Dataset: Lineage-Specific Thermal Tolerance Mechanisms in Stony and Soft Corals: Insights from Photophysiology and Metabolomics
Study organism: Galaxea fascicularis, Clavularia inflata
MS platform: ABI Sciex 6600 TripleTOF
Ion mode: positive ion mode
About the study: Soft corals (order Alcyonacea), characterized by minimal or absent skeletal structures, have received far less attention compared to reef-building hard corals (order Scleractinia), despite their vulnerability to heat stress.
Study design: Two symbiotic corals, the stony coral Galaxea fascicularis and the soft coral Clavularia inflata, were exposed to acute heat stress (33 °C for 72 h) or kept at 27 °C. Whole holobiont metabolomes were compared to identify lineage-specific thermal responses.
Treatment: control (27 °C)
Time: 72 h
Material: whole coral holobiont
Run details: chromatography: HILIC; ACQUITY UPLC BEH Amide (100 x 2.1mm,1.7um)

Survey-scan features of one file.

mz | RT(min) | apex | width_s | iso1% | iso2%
799.315 | 0.36 | 1.6e7 | 3 | - | -
237.087 | 0.36 | 4.4e6 | 3 | - | -
630.241 | 0.37 | 1.2e7 | 3 | 42 | -
818.311 | 0.37 | 7.7e6 | 3 | 43 | -
788.300 | 0.37 | 6.2e6 | 3 | - | -
822.305 | 0.37 | 6.1e6 | 2 | - | -
488.166 | 0.37 | 5.6e6 | 5 | - | -
505.192 | 0.37 | 5.6e6 | 3 | - | -
342.118 | 0.37 | 5.0e6 | 2 | - | -
703.295 | 0.37 | 4.9e6 | 3 | - | -
832.328 | 0.37 | 4.7e6 | 3 | - | -
836.320 | 0.37 | 4.3e6 | 3 | - | -
943.358 | 0.37 | 3.8e6 | 3 | - | -
523.204 | 0.37 | 3.3e6 | 3 | - | -
573.230 | 0.37 | 2.8e6 | 3 | - | -
957.374 | 0.37 | 2.6e6 | 3 | - | -
899.333 | 0.37 | 1.5e6 | 3 | - | -
392.145 | 0.38 | 1.1e7 | 4 | 24 | -
430.101 | 0.38 | 7.7e6 | 3 | - | -
804.307 | 0.38 | 7.4e6 | 3 | - | -
448.183 | 0.38 | 6.7e6 | 3 | - | -
1014.357 | 0.38 | 6.0e6 | 4 | 51 | -
774.287 | 0.38 | 5.8e6 | 3 | 41 | -
613.213 | 0.38 | 5.8e6 | 4 | 39 | -
423.187 | 0.38 | 5.1e6 | 3 | - | -
525.139 | 0.38 | 4.9e6 | 3 | - | -
518.225 | 0.38 | 4.7e6 | 3 | - | -
364.114 | 0.38 | 4.4e6 | 3 | - | -
1000.340 | 0.38 | 4.2e6 | 3 | 52 | -
443.177 | 0.38 | 4.2e6 | 3 | - | -
622.237 | 0.38 | 4.0e6 | 3 | - | -
1058.384 | 0.38 | 3.8e6 | 3 | 50 | -
1044.367 | 0.38 | 3.5e6 | 3 | 51 | -
490.194 | 0.38 | 3.3e6 | 3 | - | -
697.258 | 0.38 | 3.2e6 | 3 | - | -
509.164 | 0.38 | 3.0e6 | 3 | - | -
509.188 | 0.38 | 3.0e6 | 3 | - | -
534.220 | 0.38 | 2.9e6 | 3 | - | -
147.931 | 0.38 | 2.6e6 | 3 | - | -
149.931 | 0.38 | 2.5e6 | 3 | - | -
711.273 | 0.38 | 2.1e6 | 3 | - | -
545.236 | 0.38 | 2.0e6 | 3 | - | -
747.286 | 0.38 | 1.6e6 | 3 | - | -
531.221 | 0.38 | 1.5e6 | 2 | - | -
928.319 | 0.39 | 1.3e7 | 3 | 52 | 13
914.303 | 0.39 | 1.2e7 | 3 | 40 | -
875.292 | 0.39 | 1.1e7 | 4 | 50 | -
919.317 | 0.39 | 1.0e7 | 4 | 43 | 22
933.335 | 0.39 | 1.0e7 | 8 | 59 | 18
1028.373 | 0.39 | 7.0e6 | 3 | 47 | -
1042.389 | 0.39 | 5.7e6 | 3 | 50 | -
896.332 | 0.39 | 4.6e6 | 5 | - | -
674.240 | 0.39 | 4.0e6 | 4 | - | -
684.215 | 0.39 | 3.4e6 | 3 | - | -
422.156 | 0.39 | 2.7e6 | 5 | - | -
751.368 | 0.39 | 2.7e6 | 3 | - | -
689.279 | 0.39 | 1.7e6 | 3 | - | -
495.209 | 0.39 | 1.6e6 | 3 | - | -
879.302 | 0.39 | 1.0e6 | 3 | - | -
889.309 | 0.40 | 1.5e7 | 5 | 42 | 16
564.230 | 0.40 | 1.2e7 | 5 | 37 | -
757.267 | 0.40 | 1.1e7 | 3 | 29 | 22
640.186 | 0.40 | 7.0e6 | 3 | - | -
569.185 | 0.40 | 4.9e6 | 4 | 34 | -
506.177 | 0.40 | 4.7e6 | 4 | - | -
735.246 | 0.40 | 3.1e6 | 3 | - | -
629.184 | 0.40 | 2.3e6 | 3 | - | -
572.162 | 0.40 | 2.3e6 | 3 | - | -
444.138 | 0.40 | 2.1e6 | 4 | - | -
701.253 | 0.40 | 2.1e6 | 3 | - | -
871.299 | 0.40 | 1.7e6 | 3 | - | -
700.186 | 0.40 | 1.6e6 | 3 | - | -
408.140 | 0.40 | 1.3e6 | 3 | - | -
661.248 | 0.40 | 1.3e6 | 3 | - | -
668.216 | 0.41 | 1.4e7 | 3 | - | -
483.149 | 0.41 | 1.3e7 | 3 | 23 | -
554.150 | 0.41 | 1.1e7 | 3 | - | -
499.123 | 0.41 | 9.8e6 | 4 | 30 | -
657.350 | 0.41 | 9.7e6 | 3 | 37 | -
563.198 | 0.41 | 8.3e6 | 3 | 41 | -
616.225 | 0.41 | 8.2e6 | 3 | - | -
571.188 | 0.41 | 7.6e6 | 3 | 31 | -
525.190 | 0.41 | 6.8e6 | 3 | - | -
618.204 | 0.41 | 6.8e6 | 4 | - | -
532.168 | 0.41 | 6.6e6 | 5 | - | -
557.173 | 0.41 | 6.1e6 | 3 | - | -
649.210 | 0.41 | 5.7e6 | 3 | - | -
602.210 | 0.41 | 5.6e6 | 3 | - | -
570.124 | 0.41 | 5.5e6 | 3 | - | -
610.200 | 0.41 | 5.4e6 | 3 | - | -
407.120 | 0.41 | 4.5e6 | 5 | - | -
492.161 | 0.41 | 4.4e6 | 3 | - | -
479.166 | 0.41 | 4.1e6 | 3 | - | -
225.112 | 0.41 | 4.0e6 | 4 | - | -
707.241 | 0.41 | 3.8e6 | 3 | - | -
663.263 | 0.41 | 3.8e6 | 5 | - | -
606.241 | 0.41 | 3.6e6 | 4 | - | -
559.166 | 0.41 | 3.3e6 | 3 | - | -
732.236 | 0.41 | 3.3e6 | 4 | - | -
585.159 | 0.41 | 3.2e6 | 5 | - | -
720.274 | 0.41 | 3.2e6 | 4 | - | -
704.294 | 0.41 | 3.0e6 | 4 | - | -
657.225 | 0.41 | 2.9e6 | 3 | - | -
624.215 | 0.41 | 2.6e6 | 4 | - | -
464.179 | 0.41 | 2.6e6 | 3 | - | -
497.188 | 0.41 | 2.5e6 | 5 | - | -
775.242 | 0.41 | 2.4e6 | 3 | - | -
574.215 | 0.41 | 2.4e6 | 4 | - | -
460.112 | 0.41 | 2.1e6 | 4 | - | -
427.182 | 0.41 | 1.8e6 | 3 | - | -
734.339 | 0.41 | 1.4e6 | 3 | - | -
491.177 | 0.42 | 1.0e7 | 2 | - | -
528.183 | 0.42 | 1.0e7 | 3 | 25 | -
524.162 | 0.42 | 9.5e6 | 3 | - | -
559.143 | 0.42 | 9.4e6 | 3 | - | -
665.242 | 0.42 | 8.4e6 | 3 | 22 | -
632.185 | 0.42 | 8.2e6 | 3 | - | -
604.225 | 0.42 | 7.9e6 | 3 | - | -
516.173 | 0.42 | 6.1e6 | 5 | - | -
481.193 | 0.42 | 5.7e6 | 5 | - | -
746.252 | 0.42 | 4.9e6 | 4 | - | -
522.139 | 0.42 | 4.6e6 | 3 | - | -
429.162 | 0.42 | 4.6e6 | 3 | - | -
527.287 | 0.42 | 4.6e6 | 5 | - | -
536.151 | 0.42 | 4.1e6 | 3 | - | -
605.208 | 0.42 | 3.9e6 | 6 | - | -
739.355 | 0.42 | 3.7e6 | 6 | - | -
723.359 | 0.42 | 3.5e6 | 6 | 53 | -
787.279 | 0.42 | 3.5e6 | 4 | - | -
515.139 | 0.42 | 3.4e6 | 3 | - | -
760.271 | 0.42 | 3.3e6 | 5 | - | -
801.294 | 0.42 | 3.2e6 | 5 | - | -
453.162 | 0.42 | 2.8e6 | 5 | - | -
483.208 | 0.42 | 2.6e6 | 7 | - | -
718.219 | 0.42 | 2.5e6 | 3 | - | -
385.041 | 0.42 | 2.3e6 | 4 | - | -
378.129 | 0.42 | 1.9e6 | 4 | - | -
514.166 | 0.42 | 1.8e6 | 5 | - | -
467.178 | 0.42 | 1.8e6 | 4 | - | -
740.237 | 0.42 | 1.4e6 | 5 | - | -
676.246 | 0.44 | 1.4e7 | 5 | 25 | -
593.209 | 0.44 | 1.4e7 | 3 | - | -
607.225 | 0.44 | 1.3e7 | 6 | 29 | -
395.108 | 0.44 | 1.2e7 | 3 | 19 | -
532.302 | 0.44 | 1.1e7 | 3 | 33 | -
540.194 | 0.44 | 1.1e7 | 3 | - | -
488.276 | 0.44 | 9.1e6 | 2 | - | -
654.263 | 0.44 | 8.8e6 | 3 | - | -
399.151 | 0.44 | 7.3e6 | 3 | - | -
650.194 | 0.44 | 7.3e6 | 2 | - | -
621.252 | 0.44 | 6.9e6 | 3 | - | -
477.198 | 0.44 | 6.4e6 | 5 | - | -
543.228 | 0.44 | 6.0e6 | 4 | - | -
584.222 | 0.44 | 4.5e6 | 3 | - | -
529.154 | 0.44 | 3.5e6 | 3 | - | -
748.309 | 0.44 | 3.3e6 | 4 | - | -
86.476 | 0.44 | 2.9e6 | 5 | - | -
477.163 | 0.44 | 2.8e6 | 3 | - | -
607.189 | 0.44 | 2.8e6 | 5 | - | -
496.281 | 0.44 | 2.7e6 | 7 | - | -
622.208 | 0.44 | 2.6e6 | 4 | - | -
581.210 | 0.44 | 2.5e6 | 3 | - | -
319.092 | 0.44 | 2.4e6 | 3 | - | -
704.243 | 0.44 | 2.2e6 | 4 | - | -
88.033 | 0.44 | 2.1e6 | 3 | - | -
749.266 | 0.44 | 1.8e6 | 6 | - | -
679.334 | 0.44 | 1.6e6 | 5 | - | -
579.205 | 0.45 | 1.6e7 | 3 | - | -
367.125 | 0.45 | 1.1e7 | 2 | - | -
494.178 | 0.45 | 1.0e7 | 3 | - | -
496.156 | 0.45 | 6.7e6 | 5 | - | -
506.225 | 0.45 | 6.0e6 | 3 | - | -
480.161 | 0.45 | 4.3e6 | 3 | - | -
857.321 | 0.45 | 3.9e6 | 6 | - | -
843.305 | 0.45 | 3.0e6 | 7 | - | -
492.208 | 0.45 | 2.7e6 | 4 | - | -
511.205 | 0.45 | 1.9e6 | 4 | - | -
546.183 | 0.45 | 1.8e6 | 4 | - | -
493.157 | 0.46 | 1.2e7 | 5 | 18 | -
648.214 | 0.46 | 6.7e6 | 3 | - | -
583.223 | 0.46 | 5.4e6 | 3 | - | -
529.214 | 0.46 | 4.9e6 | 4 | - | -
598.312 | 0.46 | 3.1e6 | 7 | - | -
450.150 | 0.46 | 2.1e6 | 7 | - | -
730.259 | 0.46 | 2.1e6 | 7 | - | -
555.289 | 0.46 | 1.4e6 | 3 | - | -
397.172 | 0.47 | 1.5e7 | 3 | 20 | -
382.124 | 0.47 | 1.1e7 | 3 | - | -
475.182 | 0.47 | 9.6e6 | 3 | - | -
580.302 | 0.47 | 8.6e6 | 3 | 33 | -
482.177 | 0.47 | 6.3e6 | 4 | 27 | -
468.161 | 0.47 | 5.9e6 | 3 | - | -
558.193 | 0.47 | 5.7e6 | 3 | - | -
589.214 | 0.47 | 5.0e6 | 3 | - | -
394.161 | 0.47 | 4.1e6 | 3 | - | -
544.177 | 0.48 | 7.4e6 | 3 | - | -
1072.399 | 0.48 | 6.2e6 | 3 | 44 | -
615.339 | 0.48 | 5.8e6 | 3 | - | -
1086.415 | 0.48 | 5.2e6 | 3 | 53 | -
571.313 | 0.48 | 4.1e6 | 3 | - | -
